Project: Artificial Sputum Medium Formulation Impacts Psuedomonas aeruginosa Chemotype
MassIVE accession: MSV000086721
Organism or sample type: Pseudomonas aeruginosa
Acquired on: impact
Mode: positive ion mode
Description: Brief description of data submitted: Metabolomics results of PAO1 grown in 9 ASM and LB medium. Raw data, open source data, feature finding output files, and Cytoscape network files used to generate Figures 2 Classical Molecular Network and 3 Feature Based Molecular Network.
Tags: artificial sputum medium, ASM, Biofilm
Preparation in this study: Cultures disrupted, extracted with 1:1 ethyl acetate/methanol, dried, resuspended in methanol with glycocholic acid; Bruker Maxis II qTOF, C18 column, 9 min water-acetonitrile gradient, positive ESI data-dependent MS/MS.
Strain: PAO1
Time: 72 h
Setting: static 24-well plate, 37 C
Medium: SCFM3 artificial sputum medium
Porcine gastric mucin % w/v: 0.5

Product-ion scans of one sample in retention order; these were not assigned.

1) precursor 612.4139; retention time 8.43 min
strong (>30%): 612.4136
medium (5-30%): 123.0440 185.0782 210.0793 243.2084 251.1101 309.0497 354.2806 402.4195 477.2818

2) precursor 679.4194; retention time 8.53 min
strong (>30%): 679.4176
medium (5-30%): 184.0741
weak (<5%): 86.0987 151.0696 268.1941 323.1814 338.2599 371.2087 421.2551 609.8639

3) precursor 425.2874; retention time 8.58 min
strong (>30%): 425.2865
medium (5-30%): 121.0960 149.0217 193.0833
weak (<5%): 128.0609 151.1492 252.0877 294.1262 377.2965 379.3056

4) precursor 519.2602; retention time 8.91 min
strong (>30%): 519.2590
medium (5-30%): 181.0829 193.0851 308.1053 329.1380 364.1738 420.2446 517.4017
weak (<5%): 460.2768 517.2526

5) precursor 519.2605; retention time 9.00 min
strong (>30%): 519.2613
medium (5-30%): 210.0779 232.0637 259.1703 301.2105 379.2538
weak (<5%): 420.2317 440.3140 479.2825 517.1488

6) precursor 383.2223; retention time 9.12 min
strong (>30%): 383.2225
medium (5-30%): 83.0874 159.0667 160.0839 172.0745 214.1184 253.1060 272.1927 327.2300
weak (<5%): 122.0336

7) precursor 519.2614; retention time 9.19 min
strong (>30%): 519.2598
medium (5-30%): 260.1638 313.2769 363.1746
weak (<5%): 137.0551 137.0956 149.0237 225.1065 227.1286 381.2948

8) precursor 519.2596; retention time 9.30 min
strong (>30%): 519.2575
weak (<5%): 143.1048 197.0782 210.0767 223.1712 309.1146 353.2277 363.1673 381.2985 382.3015

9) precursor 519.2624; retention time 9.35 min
strong (>30%): 519.2608
medium (5-30%): 479.2720
weak (<5%): 210.0757 237.1141 251.0468 265.0019 363.1712 364.1769 381.2671 402.2222

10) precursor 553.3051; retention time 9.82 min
strong (>30%): 551.6319 553.3052
medium (5-30%): 236.1282 260.1637 363.2519 381.2621 391.2849 550.6313 551.3915
weak (<5%): 258.1484

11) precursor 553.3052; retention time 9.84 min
strong (>30%): 551.3897 551.6315 553.3042
medium (5-30%): 260.1640 353.2299 363.1700 363.2491 381.2604 382.2633 550.6249

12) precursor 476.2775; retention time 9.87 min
strong (>30%): 307.1089 363.1711 476.2771
medium (5-30%): 251.0460 308.0900 364.1749 474.3555
weak (<5%): 252.0493 362.2229 419.2333

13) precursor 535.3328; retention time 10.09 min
strong (>30%): 307.1096 363.1720 419.2354 497.2816
medium (5-30%): 251.0468 364.1770 420.2375 441.2154 475.3007 498.2829

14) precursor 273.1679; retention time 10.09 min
strong (>30%): 273.1682
medium (5-30%): 111.1189 132.0466 145.1064 159.0699 172.0756 175.0639 188.0670 200.1071 232.0590

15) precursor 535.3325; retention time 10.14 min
strong (>30%): 307.1089 363.1717 497.2797
medium (5-30%): 251.0471 282.2791 308.1129 364.1745 419.2355 441.2176 498.2849

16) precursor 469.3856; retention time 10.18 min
strong (>30%): 469.3864
medium (5-30%): 86.0960 135.1141 151.0740 166.0912 195.1001 217.0883 260.1636 270.2459 288.1971

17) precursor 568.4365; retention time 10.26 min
strong (>30%): 288.1954
medium (5-30%): 286.1808 287.1842 289.2009 311.3144 314.2139 568.4341
weak (<5%): 260.1642 283.2779 310.3112

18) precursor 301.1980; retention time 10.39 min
strong (>30%): 301.1985
medium (5-30%): 120.0416 125.0976 174.0536 175.0600 185.0822 186.0516 202.0845 215.0934 255.1579

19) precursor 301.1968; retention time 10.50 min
strong (>30%): 301.1987
medium (5-30%): 111.0429 115.0762 173.0837 175.0630 227.0889 255.1536 256.1628 260.1620 284.1569

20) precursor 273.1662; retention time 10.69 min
strong (>30%): 273.1679
medium (5-30%): 159.0674 173.0774 175.0625 186.0566 188.0719 271.1927
weak (<5%): 95.0879 146.0578 147.0642

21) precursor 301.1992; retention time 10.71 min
strong (>30%): 301.1989
medium (5-30%): 117.0694 133.0976 158.0609 166.1591 175.0610 198.0900 252.1429

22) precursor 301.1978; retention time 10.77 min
strong (>30%): 301.1964
medium (5-30%): 117.0708 175.0632 177.1248 183.1741 199.0872 214.0829 242.1120

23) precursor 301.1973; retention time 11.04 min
strong (>30%): 301.1976
medium (5-30%): 109.0984 146.0611 175.0637 186.0520 200.0718 204.0855 222.1463 255.1586 299.3517

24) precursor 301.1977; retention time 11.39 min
strong (>30%): 301.1983
medium (5-30%): 122.0990 133.1008 197.1131 241.1208 269.2645
weak (<5%): 118.0779 157.0840 158.0603 201.0758

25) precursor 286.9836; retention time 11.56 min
strong (>30%): 175.0625 186.0543
medium (5-30%): 146.0606 174.0549 187.0559 188.0690 189.0747 195.0933 202.0850 240.2330

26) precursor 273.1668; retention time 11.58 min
strong (>30%): 232.0588 273.1669
medium (5-30%): 104.0506 144.9936 159.0660 167.1437 172.0760 175.0625 188.0734 230.1444

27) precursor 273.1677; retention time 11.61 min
strong (>30%): 175.0632 232.0618 273.1693
medium (5-30%): 100.0767 144.9923 147.0684 157.0612 160.0705 172.0784 190.9699

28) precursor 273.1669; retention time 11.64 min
strong (>30%): 273.1680
medium (5-30%): 100.0752 128.0596 144.9964 159.0685 178.0486 188.0740 202.0875 232.0594 233.0702

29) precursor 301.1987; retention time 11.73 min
strong (>30%): 301.1975
medium (5-30%): 117.0702 131.0880
weak (<5%): 80.0532 109.1003 115.0528 159.1156 182.1302 186.0562 225.1697

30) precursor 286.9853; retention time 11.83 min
strong (>30%): 175.0623 186.0540 189.0761
medium (5-30%): 95.0833 176.0645 188.0707 200.0696 201.0672 228.1031 240.2374

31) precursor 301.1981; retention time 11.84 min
strong (>30%): 301.1977
medium (5-30%): 62.9826 83.0886 117.0708 158.0565 159.1151 175.0601 240.2325 299.2183
weak (<5%): 228.1103

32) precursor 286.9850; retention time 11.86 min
strong (>30%): 175.0625 186.0556 188.0694
medium (5-30%): 132.0535 146.0662 158.0586 172.0731 189.0754 240.2285 285.2462

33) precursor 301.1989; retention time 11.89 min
strong (>30%): 301.1985
medium (5-30%): 70.0668 175.0637 240.2288
weak (<5%): 138.0578 143.1259 219.0273

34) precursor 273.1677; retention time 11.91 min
strong (>30%): 273.1671
medium (5-30%): 215.0895 232.0614
weak (<5%): 146.0583 159.0645 172.0730 230.1272

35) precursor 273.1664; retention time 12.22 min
strong (>30%): 273.1676
medium (5-30%): 127.0221 132.9958 148.0852 159.0666 232.0605 256.2636

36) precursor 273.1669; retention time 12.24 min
strong (>30%): 273.1669
medium (5-30%): 106.0872 144.9905 148.0838 175.0632 187.1097 230.1386 232.0589

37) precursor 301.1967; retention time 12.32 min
strong (>30%): 301.1969
medium (5-30%): 117.0686 129.0508 159.1128 174.0120 210.1114 284.2964

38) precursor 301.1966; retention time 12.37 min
strong (>30%): 301.1964
medium (5-30%): 201.0736
weak (<5%): 91.0553 117.0727 168.0992 169.0823 197.1107 241.1178

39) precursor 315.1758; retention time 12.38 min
strong (>30%): 315.1761
medium (5-30%): 120.1006 141.0964 144.9946 218.1066 230.0513 232.0597 268.0976 313.2338 313.3657

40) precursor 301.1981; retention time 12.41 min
strong (>30%): 301.1963
medium (5-30%): 95.0829 118.0691 159.1186 185.1139 186.0511 229.1811
weak (<5%): 117.0688 157.0858 203.0836

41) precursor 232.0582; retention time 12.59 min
strong (>30%): 144.9917 232.0579
medium (5-30%): 109.0742 128.1054 149.0938
weak (<5%): 100.0741 107.0612 145.0971 149.0684 191.1173

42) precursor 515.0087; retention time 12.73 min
strong (>30%): 104.9926 186.9949 268.9983
medium (5-30%): 187.9977
weak (<5%): 270.0023

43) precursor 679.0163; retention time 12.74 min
strong (>30%): 186.9953 268.9984
medium (5-30%): 104.9929 270.0016 433.0060
weak (<5%): 351.0029 434.0094

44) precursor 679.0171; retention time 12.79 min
strong (>30%): 186.9957 268.9995
medium (5-30%): 104.9927 270.0014 351.0044 433.0080
weak (<5%): 515.0096

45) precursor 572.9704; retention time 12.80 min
strong (>30%): 104.9926 186.9958 244.9544 268.9998
medium (5-30%): 80.9493 162.0513 164.0297 167.0090 184.8868 246.9526

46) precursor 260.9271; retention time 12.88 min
strong (>30%): 175.0609 188.0708
medium (5-30%): 78.0485 130.0641 147.0672 157.0876 159.0635 162.0595 175.0959 189.0805
